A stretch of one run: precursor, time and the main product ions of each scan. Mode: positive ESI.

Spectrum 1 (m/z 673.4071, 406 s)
122.0404 | 4
249.1331 | 7
311.1824 | 4
323.1853 | 9
325.2026 | 4
338.1743 | 11
339.1812 | 13
340.1879 | 6
343.2137 | 4
353.1615 | 5
353.2035 | 6
355.1778 | 27
355.2136 | 26
356.2134 | 14
357.1959 | 15
357.2302 | 50
358.2026 | 5
358.2327 | 13
359.2077 | 6
361.1862 | 4
361.2332 | 7
370.2029 | 4
372.1968 | 4
373.1523 | 4
373.1911 | 6
566.3294 | 4
609.3007 | 4
627.3901 | 5
656.4153 | 5
670.3889 | 9
671.3943 | 90
673.4069 | 100

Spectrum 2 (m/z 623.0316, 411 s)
289.9326 | 6
290.9140 | 3
291.9268 | 4
329.9478 | 4
331.9441 | 11
351.9509 | 8
353.9467 | 5
393.9644 | 19
395.9631 | 4
413.9721 | 13
415.9669 | 10
455.9834 | 19
457.9794 | 7
475.9901 | 18
477.9858 | 29
540.0040 | 83
541.0069 | 11
558.0151 | 30
559.0191 | 4
623.0314 | 100

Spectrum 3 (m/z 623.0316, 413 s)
125.9645 | 4
287.9352 | 4
289.9301 | 8
290.9146 | 6
291.9260 | 4
331.9455 | 11
351.9514 | 10
353.9489 | 4
393.9640 | 21
395.9585 | 5
413.9716 | 13
415.9666 | 12
455.9845 | 15
457.9811 | 4
475.9913 | 20
477.9857 | 32
540.0043 | 97
541.0060 | 12
558.0154 | 29
623.0316 | 100

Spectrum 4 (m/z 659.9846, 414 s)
253.0904 | 3
304.1654 | 2
338.1741 | 5
339.1802 | 7
340.1901 | 4
341.2003 | 4
343.1742 | 3
357.1925 | 3
357.2314 | 2
507.0974 | 2
639.3913 | 2
656.4086 | 7
657.4152 | 100
658.4164 | 49

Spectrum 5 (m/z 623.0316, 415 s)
289.9317 | 6
331.9434 | 9
351.9494 | 5
353.9459 | 4
393.9642 | 16
413.9705 | 10
415.9669 | 11
455.9817 | 15
457.9768 | 6
475.9899 | 18
477.9866 | 31
478.9847 | 4
540.0043 | 79
541.0035 | 10
558.0148 | 27
623.0316 | 100

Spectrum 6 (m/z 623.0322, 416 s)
289.9292 | 4
331.9443 | 7
351.9511 | 6
353.9471 | 4
373.9578 | 4
393.9646 | 16
395.9598 | 4
413.9700 | 11
415.9661 | 11
455.9839 | 14
457.9798 | 5
475.9897 | 15
477.9856 | 29
478.9869 | 4
540.0040 | 80
541.0068 | 9
558.0140 | 26
623.0323 | 100

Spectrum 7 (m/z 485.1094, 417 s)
243.0342 | 2
262.9044 | 2
378.8402 | 1
481.2528 | 1
483.2681 | 2
485.1088 | 100

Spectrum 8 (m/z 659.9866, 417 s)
185.0749 | 3
217.9178 | 2
288.9109 | 2
339.1870 | 6
340.1848 | 6
341.1909 | 4
343.2102 | 3
355.2155 | 2
356.2153 | 3
357.1937 | 5
359.1949 | 3
656.3984 | 6
657.4135 | 100
658.4166 | 59

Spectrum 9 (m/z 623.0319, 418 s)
269.9234 | 4
289.9307 | 5
331.9431 | 9
351.9518 | 6
353.9474 | 4
373.9551 | 4
393.9638 | 18
413.9709 | 10
415.9663 | 11
455.9821 | 18
457.9795 | 7
475.9908 | 18
477.9854 | 33
540.0045 | 86
541.0070 | 10
558.0156 | 31
559.0152 | 4
623.0320 | 100

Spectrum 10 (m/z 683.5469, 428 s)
193.0657 | 4
245.1454 | 4
265.0910 | 5
313.1351 | 4
341.2008 | 9
344.8788 | 4
353.1652 | 9
353.2069 | 7
353.2578 | 100
354.2602 | 23
355.1829 | 12
355.2119 | 10
355.2637 | 4
366.1494 | 5
367.1706 | 6
369.1946 | 9
370.2065 | 5
371.1796 | 4
371.2455 | 4
404.8439 | 4
681.4368 | 4

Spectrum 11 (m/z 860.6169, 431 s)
104.0767 | 47
105.0780 | 3
127.1259 | 2
140.0440 | 2
184.0524 | 23
185.0578 | 5
248.0355 | 2
408.3189 | 2
419.2550 | 3
464.3467 | 5
482.3553 | 49
483.3669 | 7
484.3602 | 3
485.0873 | 2
525.2568 | 3
544.3170 | 13
545.3170 | 2
562.3148 | 3
587.5450 | 4
588.5479 | 2
676.3151 | 2
842.6063 | 8
843.6188 | 5
860.6193 | 100

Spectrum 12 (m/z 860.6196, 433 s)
86.0630 | 3
104.0766 | 59
105.0809 | 4
113.0999 | 2
124.9727 | 3
166.0388 | 2
184.0522 | 18
265.0845 | 3
304.8943 | 2
326.2073 | 4
405.2705 | 3
406.2769 | 2
408.3135 | 5
416.3249 | 2
464.3446 | 6
465.3451 | 2
482.3572 | 59
483.3613 | 10
484.3643 | 4
525.2680 | 3
544.3174 | 13
724.7930 | 2
737.5651 | 3
842.6076 | 9
843.6141 | 7
860.6168 | 100

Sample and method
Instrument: maXis
Run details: material: cembrane diterpene reference compounds; method: C18 reverse phase, ESI positive, maXis; run type: standard; extract: dichloromethane-methanol (1:1)
Data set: Sarcophyton coral samples from Palau
Keywords: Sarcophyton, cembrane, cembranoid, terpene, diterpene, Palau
